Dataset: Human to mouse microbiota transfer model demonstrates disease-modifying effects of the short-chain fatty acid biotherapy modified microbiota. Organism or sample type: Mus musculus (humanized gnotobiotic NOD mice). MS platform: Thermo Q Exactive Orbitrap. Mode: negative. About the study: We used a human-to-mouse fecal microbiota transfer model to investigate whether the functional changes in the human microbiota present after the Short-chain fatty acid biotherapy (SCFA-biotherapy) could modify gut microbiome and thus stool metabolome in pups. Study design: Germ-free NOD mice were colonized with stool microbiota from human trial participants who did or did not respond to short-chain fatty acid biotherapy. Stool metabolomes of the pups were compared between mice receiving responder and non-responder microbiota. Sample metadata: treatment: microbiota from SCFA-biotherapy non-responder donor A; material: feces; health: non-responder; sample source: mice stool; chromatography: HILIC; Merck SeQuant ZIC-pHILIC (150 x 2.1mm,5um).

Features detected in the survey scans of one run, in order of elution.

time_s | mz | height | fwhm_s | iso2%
524 | 305.1606 | 5.7e5 | 96 | -
524 | 117.0193 | 5.3e5 | 12 | -
524 | 349.1401 | 5.1e5 | 16 | -
524 | 379.1235 | 4.6e5 | 30 | -
524 | 373.1131 | 4.6e5 | 7 | -
524 | 273.1099 | 4.1e5 | 16 | -
524 | 320.0793 | 3.8e5 | 9 | -
525 | 157.0506 | 1.2e6 | 20 | -
525 | 149.0719 | 1.2e6 | 19 | -
525 | 182.0822 | 1.0e6 | 16 | -
525 | 199.0715 | 8.5e5 | 6 | -
525 | 278.0676 | 6.7e5 | 52 | -
525 | 199.0807 | 6.1e5 | 22 | -
525 | 142.0332 | 4.9e5 | 14 | -
525 | 344.1341 | 4.5e5 | 52 | -
526 | 298.0915 | 1.5e6 | 14 | -
526 | 323.1613 | 7.3e5 | 14 | -
526 | 275.1252 | 6.5e5 | 28 | -
526 | 166.0538 | 6.0e5 | 10 | -
526 | 229.1192 | 5.7e5 | 67 | -
526 | 357.1195 | 5.6e5 | 45 | -
526 | 204.0334 | 5.3e5 | 14 | -
526 | 243.1074 | 5.2e5 | 5 | -
526 | 557.1421 | 4.3e5 | 17 | -
526 | 227.0231 | 4.3e5 | 11 | -
526 | 256.1187 | 3.5e5 | 21 | -
527 | 177.0677 | 8.4e5 | 20 | -
527 | 179.0826 | 7.7e5 | 20 | -
527 | 381.1308 | 5.9e5 | 24 | -
527 | 306.1194 | 5.4e5 | 52 | -
527 | 194.0822 | 3.9e5 | 9 | -
528 | 213.0405 | 1.4e6 | 23 | -
528 | 174.0488 | 4.5e5 | 16 | -
528 | 293.0336 | 4.3e5 | 10 | -
529 | 316.0681 | 6.2e5 | 15 | -
529 | 359.1463 | 6.0e5 | 30 | -
529 | 215.0662 | 5.9e5 | 106 | -
529 | 308.0778 | 4.8e5 | 7 | -
529 | 426.1434 | 4.2e5 | 5 | -
529 | 278.1152 | 3.8e5 | 15 | -
529 | 175.0248 | 2.6e6 | 16 | -
529 | 380.0984 | 1.8e6 | 28 | -
529 | 169.0619 | 7.0e5 | 19 | -
529 | 161.0637 | 6.8e5 | 10 | -
529 | 351.0389 | 6.7e5 | 31 | -
529 | 179.0558 | 4.7e5 | 44 | -
529 | 283.0460 | 4.4e5 | 48 | -
529 | 85.0293 | 4.1e5 | 36 | -
529 | 383.1266 | 3.9e5 | 9 | -
530 | 408.1150 | 2.8e6 | 16 | -
530 | 331.1028 | 2.4e6 | 31 | -
530 | 225.1128 | 6.9e5 | 41 | -
530 | 355.1492 | 6.8e5 | 47 | -
530 | 435.1774 | 6.1e5 | 11 | -
530 | 317.0336 | 4.8e5 | 24 | -
530 | 339.0717 | 4.8e5 | 13 | -
530 | 220.0616 | 4.3e5 | 21 | -
530 | 373.1136 | 4.3e5 | 11 | -
530 | 141.0193 | 4.3e5 | 48 | -
530 | 293.0882 | 3.7e5 | 39 | -
530 | 101.0606 | 3.5e5 | 7 | -
530 | 451.3290 | 3.5e5 | 5 | -
531 | 206.0461 | 2.0e6 | 15 | -
531 | 376.1518 | 1.0e6 | 73 | -
531 | 160.0074 | 8.5e5 | 15 | -
531 | 169.0698 | 7.8e5 | 15 | -
531 | 318.1188 | 5.3e5 | 43 | -
531 | 356.1342 | 4.6e5 | 15 | -
531 | 297.0615 | 3.7e5 | 7 | -
531 | 292.0497 | 3.7e5 | 24 | -
531 | 445.2311 | 3.4e5 | 15 | -
532 | 181.0505 | 3.0e6 | 15 | -
532 | 163.0501 | 1.7e6 | 19 | -
532 | 164.0646 | 1.7e6 | 19 | -
532 | 215.1289 | 7.1e5 | 29 | -
532 | 207.0664 | 6.4e5 | 19 | -
532 | 335.1365 | 6.0e5 | 24 | -
532 | 241.1081 | 4.5e5 | 25 | -
533 | 181.0176 | 1.8e6 | 17 | -
533 | 202.0291 | 1.4e6 | 15 | -
533 | 197.0566 | 6.1e5 | 24 | -
533 | 213.1243 | 4.9e5 | 22 | -
533 | 397.1616 | 4.6e5 | 24 | -
533 | 351.1560 | 4.5e5 | 22 | -
533 | 407.1323 | 4.4e5 | 14 | -
534 | 99.0450 | 1.8e6 | 22 | -
534 | 274.1411 | 7.0e5 | 82 | -
534 | 195.0662 | 5.3e5 | 49 | -
534 | 390.1689 | 4.6e5 | 29 | -
534 | 374.1571 | 3.9e5 | 5 | -
534 | 350.0890 | 3.6e5 | 9 | -
535 | 157.0141 | 3.0e6 | 16 | -
535 | 117.0557 | 1.2e6 | 25 | -
535 | 205.0175 | 1.2e6 | 15 | -
535 | 264.0181 | 9.2e5 | 15 | -
535 | 390.1049 | 8.8e5 | 14 | -
535 | 170.0822 | 7.1e5 | 52 | -
535 | 421.1602 | 6.0e5 | 71 | -
535 | 182.9968 | 5.9e5 | 10 | -
535 | 296.0773 | 4.3e5 | 26 | -
535 | 223.0460 | 3.9e5 | 11 | -
535 | 256.1029 | 3.5e5 | 8 | -
536 | 113.0243 | 3.1e6 | 21 | -
536 | 346.1138 | 1.2e6 | 18 | -
536 | 281.0664 | 1.2e6 | 15 | -
536 | 302.1242 | 1.1e6 | 24 | -
536 | 290.0966 | 5.3e5 | 15 | -
536 | 184.0696 | 4.7e5 | 17 | -
536 | 329.1152 | 4.6e5 | 16 | -
536 | 174.1134 | 4.3e5 | 26 | -
536 | 376.1038 | 4.2e5 | 12 | -
536 | 171.5878 | 4.2e5 | 11 | -
536 | 183.0775 | 4.0e5 | 22 | -
536 | 257.0784 | 3.6e5 | 27 | -
536 | 198.0871 | 3.5e5 | 12 | -
537 | 161.0314 | 1.0e6 | 15 | -
537 | 344.1825 | 8.3e5 | 36 | -
537 | 326.0884 | 5.7e5 | 56 | -
537 | 161.0263 | 5.6e5 | 11 | -
537 | 397.1138 | 4.8e5 | 7 | -
537 | 377.1558 | 3.7e5 | 29 | -
537 | 190.0622 | 3.4e5 | 11 | -
538 | 255.0987 | 3.3e6 | 16 | -
538 | 219.0510 | 1.8e6 | 35 | -
538 | 509.2725 | 9.9e5 | 15 | -
538 | 191.0924 | 5.2e5 | 48 | -
538 | 304.1514 | 5.2e5 | 40 | -
538 | 159.0663 | 4.8e5 | 24 | -
538 | 235.1188 | 3.7e5 | 10 | -
538 | 478.1461 | 3.7e5 | 12 | -
538 | 328.1400 | 3.5e5 | 6 | -
538 | 105.0556 | 3.5e5 | 10 | -
539 | 298.1065 | 1.5e6 | 16 | -
539 | 230.0662 | 1.3e6 | 35 | -
539 | 329.0868 | 1.1e6 | 29 | -
539 | 145.0658 | 1.0e6 | 15 | -
539 | 109.0293 | 6.6e5 | 21 | -
539 | 197.0819 | 6.3e5 | 39 | -
539 | 637.1401 | 3.7e5 | 8 | -
539 | 285.0966 | 3.4e5 | 8 | -
539 | 193.0176 | 2.0e6 | 16 | -
539 | 449.1076 | 6.4e5 | 29 | -
539 | 318.0663 | 5.3e5 | 21 | -
539 | 465.1512 | 4.5e5 | 24 | -
539 | 368.0990 | 4.1e5 | 23 | -
539 | 337.0573 | 4.1e5 | 34 | -
539 | 353.1350 | 4.0e5 | 29 | -
539 | 158.0823 | 3.9e5 | 17 | -
539 | 342.0902 | 3.7e5 | 14 | -
540 | 266.0667 | 1.8e6 | 16 | -
540 | 232.1189 | 1.4e6 | 22 | -
540 | 236.0784 | 7.0e5 | 19 | -
540 | 386.1452 | 4.6e5 | 24 | -
541 | 382.1619 | 2.7e6 | 20 | -
541 | 229.0983 | 9.4e5 | 19 | -
541 | 279.1347 | 4.8e5 | 14 | -
541 | 290.0677 | 4.2e5 | 24 | -
542 | 154.0621 | 8.4e5 | 28 | -
542 | 382.1141 | 5.9e5 | 34 | -
542 | 349.1399 | 3.9e5 | 18 | -
542 | 224.9847 | 3.9e5 | 12 | -
543 | 389.2225 | 7.0e5 | 30 | -
543 | 232.0284 | 6.7e5 | 59 | -
543 | 345.1176 | 6.0e5 | 50 | -
543 | 276.0872 | 4.9e5 | 42 | -
543 | 301.1059 | 4.7e5 | 9 | -
543 | 316.0833 | 4.4e5 | 21 | -
543 | 301.0512 | 4.1e5 | 13 | -
543 | 224.0563 | 3.9e5 | 11 | -
543 | 335.1241 | 3.4e5 | 13 | -
544 | 177.0768 | 1.1e6 | 23 | -
544 | 437.1558 | 9.8e5 | 30 | -
544 | 228.1352 | 5.9e5 | 19 | -
544 | 150.0422 | 5.2e5 | 17 | -
544 | 391.2350 | 4.8e5 | 24 | -
544 | 195.5877 | 4.7e5 | 13 | -
544 | 397.1125 | 4.0e5 | 5 | -
545 | 130.0509 | 1.5e6 | 25 | -
545 | 365.1470 | 7.1e5 | 25 | -
545 | 143.0713 | 5.4e5 | 23 | -
545 | 304.0825 | 5.3e5 | 26 | -
545 | 184.0438 | 5.0e5 | 13 | -
545 | 122.0247 | 3.9e5 | 18 | -
546 | 267.1098 | 1.1e6 | 21 | -
546 | 130.0872 | 5.2e5 | 33 | -
546 | 294.1461 | 4.0e5 | 13 | -
546 | 381.1659 | 3.9e5 | 5 | -
547 | 177.0404 | 1.5e6 | 17 | -
547 | 486.2096 | 8.5e5 | 81 | -
547 | 135.0450 | 4.8e5 | 41 | -
547 | 413.1566 | 4.2e5 | 24 | -
547 | 174.0410 | 3.7e5 | 12 | -
548 | 330.1166 | 1.3e6 | 26 | -
548 | 247.0282 | 7.6e5 | 15 | -
548 | 276.1007 | 5.8e5 | 16 | -
548 | 344.1065 | 5.3e5 | 31 | -
548 | 392.1824 | 4.9e5 | 34 | -
549 | 256.1303 | 1.5e6 | 16 | -
549 | 178.0873 | 7.1e5 | 16 | -
549 | 357.0825 | 6.3e5 | 25 | -
549 | 218.0754 | 5.2e5 | 12 | -
549 | 153.0561 | 5.1e5 | 51 | -
549 | 398.1095 | 4.0e5 | 17 | -
549 | 374.1573 | 3.9e5 | 29 | -
549 | 314.1234 | 1.8e6 | 31 | -
549 | 155.0350 | 1.6e6 | 40 | -
549 | 141.0557 | 9.5e5 | 60 | -
549 | 269.1503 | 5.6e5 | 16 | -
549 | 228.0513 | 3.5e5 | 37 | -
550 | 266.1032 | 1.9e6 | 36 | -
550 | 156.0302 | 1.6e6 | 15 | -
550 | 144.0666 | 1.5e6 | 41 | -
550 | 120.0455 | 9.6e5 | 15 | -
550 | 209.0818 | 6.2e5 | 15 | -
550 | 333.0285 | 5.1e5 | 25 | -
550 | 209.0567 | 5.0e5 | 19 | -
550 | 486.2929 | 3.8e5 | 14 | -
551 | 166.0505 | 1.7e6 | 18 | -
551 | 222.0777 | 7.1e5 | 25 | -
551 | 162.0666 | 3.5e5 | 5 | -
552 | 347.1251 | 1.2e6 | 24 | -
552 | 325.1402 | 6.1e5 | 48 | -
552 | 377.1556 | 4.8e5 | 12 | -
552 | 174.0488 | 4.2e5 | 40 | -
552 | 122.0612 | 3.5e5 | 11 | -
552 | 360.1289 | 3.5e5 | 24 | -
553 | 148.0767 | 1.9e6 | 16 | -
553 | 221.0127 | 1.4e6 | 14 | -
553 | 178.0178 | 1.1e6 | 14 | -
553 | 201.0877 | 4.4e5 | 18 | -
554 | 211.0281 | 1.5e6 | 16 | -
554 | 185.1057 | 6.2e5 | 28 | -
554 | 348.1292 | 5.5e5 | 32 | -
554 | 162.0771 | 5.5e5 | 27 | -
554 | 386.1138 | 4.7e5 | 15 | -
554 | 267.1352 | 4.3e5 | 40 | -
554 | 325.1120 | 3.8e5 | 5 | -
555 | 343.0723 | 8.9e5 | 21 | -
555 | 385.2564 | 6.1e5 | 36 | -
555 | 174.0560 | 4.3e5 | 13 | -
556 | 267.0978 | 9.1e5 | 15 | -
556 | 205.0354 | 7.6e5 | 19 | -
556 | 151.0399 | 6.5e5 | 33 | -
556 | 263.0342 | 5.5e5 | 14 | -
556 | 404.1961 | 5.0e5 | 20 | -
556 | 327.0716 | 4.3e5 | 34 | -
556 | 365.0872 | 3.7e5 | 16 | -
557 | 191.0019 | 2.4e6 | 14 | -
557 | 270.0708 | 1.2e6 | 22 | -
557 | 500.3081 | 5.6e5 | 28 | -
557 | 137.0356 | 4.9e5 | 22 | -
557 | 317.0869 | 4.2e5 | 21 | -
557 | 123.0325 | 4.1e5 | 19 | -
557 | 187.0490 | 3.7e5 | 8 | -
557 | 253.0362 | 3.5e5 | 19 | -
558 | 179.0462 | 3.0e6 | 24 | -
558 | 134.0472 | 2.8e6 | 20 | -
558 | 235.0701 | 1.8e6 | 19 | -
558 | 191.0826 | 7.6e5 | 16 | -
558 | 530.1287 | 6.6e5 | 15 | -
558 | 204.0334 | 5.3e5 | 26 | -
558 | 258.0616 | 5.0e5 | 19 | -
558 | 331.1624 | 5.0e5 | 54 | -
558 | 282.0619 | 4.9e5 | 18 | -
558 | 149.0354 | 3.4e5 | 8 | -
558 | 182.0459 | 2.4e6 | 16 | -
558 | 236.1039 | 1.8e6 | 18 | -
558 | 89.0241 | 9.0e5 | 32 | -
558 | 251.0230 | 8.5e5 | 15 | -
558 | 248.0568 | 7.4e5 | 17 | -
558 | 135.0562 | 7.2e5 | 18 | -
558 | 222.9740 | 5.7e5 | 10 | -
558 | 284.1263 | 5.2e5 | 13 | -
558 | 381.1313 | 4.1e5 | 15 | -
558 | 383.0975 | 3.5e5 | 38 | -
558 | 356.1825 | 3.4e5 | 13 | -
559 | 238.0833 | 1.9e6 | 34 | -
559 | 131.0349 | 1.2e6 | 19 | -
559 | 239.1034 | 1.0e6 | 19 | -
559 | 151.0513 | 6.9e5 | 20 | -
559 | 332.0985 | 5.6e5 | 20 | -
559 | 358.1506 | 4.8e5 | 26 | -
559 | 158.0823 | 3.4e5 | 12 | -
560 | 431.1192 | 2.6e6 | 15 | -
560 | 357.2505 | 2.0e6 | 43 | -
560 | 190.0179 | 1.9e6 | 16 | -
560 | 195.0774 | 1.0e6 | 25 | -
560 | 390.0500 | 9.9e5 | 15 | -
560 | 167.0019 | 6.6e5 | 13 | -
560 | 375.1290 | 4.7e5 | 23 | -
560 | 335.0607 | 4.4e5 | 9 | -
560 | 264.0875 | 4.0e5 | 21 | -
560 | 205.0176 | 3.6e5 | 7 | -
561 | 210.0407 | 1.2e6 | 15 | -
561 | 359.0979 | 7.1e5 | 30 | -
561 | 331.1196 | 6.2e5 | 15 | -
561 | 386.1169 | 5.0e5 | 5 | -
561 | 216.0776 | 4.8e5 | 18 | -
561 | 304.0496 | 4.1e5 | 25 | -
561 | 320.1302 | 3.5e5 | 11 | -
562 | 166.0179 | 1.8e6 | 14 | -
562 | 285.0616 | 9.4e5 | 82 | -
562 | 371.2184 | 8.1e5 | 37 | -
562 | 268.0945 | 6.9e5 | 19 | -
562 | 584.3773 | 5.5e5 | 21 | -
562 | 339.0722 | 4.9e5 | 32 | -
562 | 372.1298 | 4.6e5 | 47 | -
562 | 516.2669 | 4.4e5 | 15 | -
562 | 407.1569 | 3.9e5 | 15 | -
562 | 170.0936 | 3.4e5 | 10 | -
563 | 207.0509 | 5.6e5 | 34 | -
563 | 112.0403 | 4.4e5 | 34 | -
564 | 121.0582 | 2.2e6 | 14 | -
564 | 150.0559 | 1.5e6 | 19 | -
564 | 341.1335 | 1.5e6 | 33 | -
564 | 159.0774 | 5.9e5 | 18 | -
564 | 121.0407 | 5.2e5 | 35 | -
564 | 254.1147 | 4.5e5 | 21 | -
564 | 335.1239 | 3.6e5 | 5 | -
564 | 376.1031 | 3.5e5 | 21 | -
565 | 121.0295 | 1.7e6 | 15 | -
565 | 173.0931 | 9.4e5 | 25 | -
565 | 399.0822 | 9.2e5 | 16 | -
565 | 225.0401 | 6.7e5 | 16 | -
565 | 290.0972 | 4.8e5 | 9 | -
565 | 111.0451 | 4.2e5 | 77 | -
565 | 451.3285 | 3.9e5 | 87 | -
565 | 297.1095 | 3.8e5 | 4 | -
566 | 276.0735 | 3.2e6 | 15 | -
566 | 110.9757 | 2.6e6 | 14 | -
566 | 174.0771 | 1.7e6 | 54 | -
566 | 227.0226 | 6.2e5 | 17 | -
566 | 195.0664 | 5.9e5 | 24 | -
566 | 243.0985 | 4.0e5 | 46 | -
566 | 407.1119 | 3.7e5 | 22 | -
567 | 332.0777 | 2.7e6 | 16 | -
567 | 223.1087 | 1.8e6 | 19 | -
567 | 213.0881 | 1.7e6 | 20 | -
567 | 240.0280 | 7.7e5 | 15 | -
567 | 123.0563 | 7.5e5 | 24 | -
567 | 184.0722 | 6.1e5 | 15 | -
567 | 313.1393 | 5.1e5 | 5 | -
567 | 213.0602 | 3.8e5 | 12 | -
567 | 449.1079 | 3.8e5 | 18 | -
568 | 126.0196 | 2.2e6 | 15 | -
568 | 273.0617 | 1.8e6 | 24 | -
568 | 123.0451 | 1.5e6 | 18 | -
568 | 116.0716 | 1.2e6 | 20 | -
568 | 200.0646 | 1.1e6 | 25 | -
568 | 181.0983 | 5.1e5 | 36 | -
568 | 383.1569 | 5.0e5 | 26 | -
568 | 399.5842 | 4.9e5 | 9 | -
568 | 271.1306 | 4.9e5 | 50 | -
568 | 259.0938 | 4.8e5 | 34 | -
568 | 318.1193 | 4.7e5 | 51 | -
568 | 204.0512 | 1.9e6 | 20 | -
568 | 153.0376 | 1.1e6 | 13 | -
568 | 358.1134 | 8.9e5 | 27 | -
568 | 214.1197 | 7.7e5 | 14 | -
568 | 249.0983 | 7.2e5 | 28 | -
568 | 365.1350 | 4.6e5 | 15 | -
568 | 353.1350 | 3.6e5 | 18 | -
569 | 110.0246 | 4.1e5 | 15 | -
570 | 144.1029 | 1.1e6 | 15 | -
570 | 300.0725 | 5.0e5 | 31 | -
570 | 392.1452 | 4.8e5 | 16 | -
571 | 183.0661 | 2.5e6 | 18 | -
571 | 323.1369 | 2.2e6 | 25 | 22
571 | 145.0506 | 1.5e6 | 31 | -
571 | 201.0228 | 6.4e5 | 14 | -
571 | 389.1085 | 4.5e5 | 20 | -
571 | 360.1291 | 4.0e5 | 9 | -
571 | 392.0985 | 3.6e5 | 30 | -
571 | 222.0883 | 3.5e5 | 12 | -
572 | 246.0982 | 2.3e6 | 34 | -
572 | 164.0579 | 2.0e6 | 15 | -
572 | 196.0284 | 1.5e6 | 16 | -
572 | 430.1353 | 3.5e5 | 7 | -
572 | 112.0518 | 3.5e5 | 13 | -
573 | 242.0669 | 2.0e6 | 32 | -
573 | 188.0565 | 1.6e6 | 27 | -
573 | 402.1388 | 4.4e5 | 17 | -
573 | 279.1349 | 4.2e5 | 17 | -
573 | 351.1557 | 3.4e5 | 31 | -
574 | 221.0455 | 2.4e6 | 15 | -
574 | 208.0284 | 2.3e6 | 15 | -
574 | 201.0516 | 9.5e5 | 17 | -
574 | 187.0249 | 9.1e5 | 17 | -
574 | 357.1191 | 7.1e5 | 19 | -
574 | 114.9362 | 4.1e5 | 42 | -
574 | 465.1510 | 3.7e5 | 15 | -
574 | 206.0749 | 3.6e5 | 17 | -
574 | 457.1823 | 3.5e5 | 17 | -
575 | 270.1100 | 1.7e6 | 21 | -
575 | 356.1482 | 8.6e5 | 18 | -
575 | 198.0232 | 5.5e5 | 15 | -
575 | 265.1194 | 4.5e5 | 47 | -
576 | 164.0479 | 1.3e6 | 13 | -
576 | 276.0512 | 1.2e6 | 19 | -
576 | 401.1349 | 7.2e5 | 15 | -
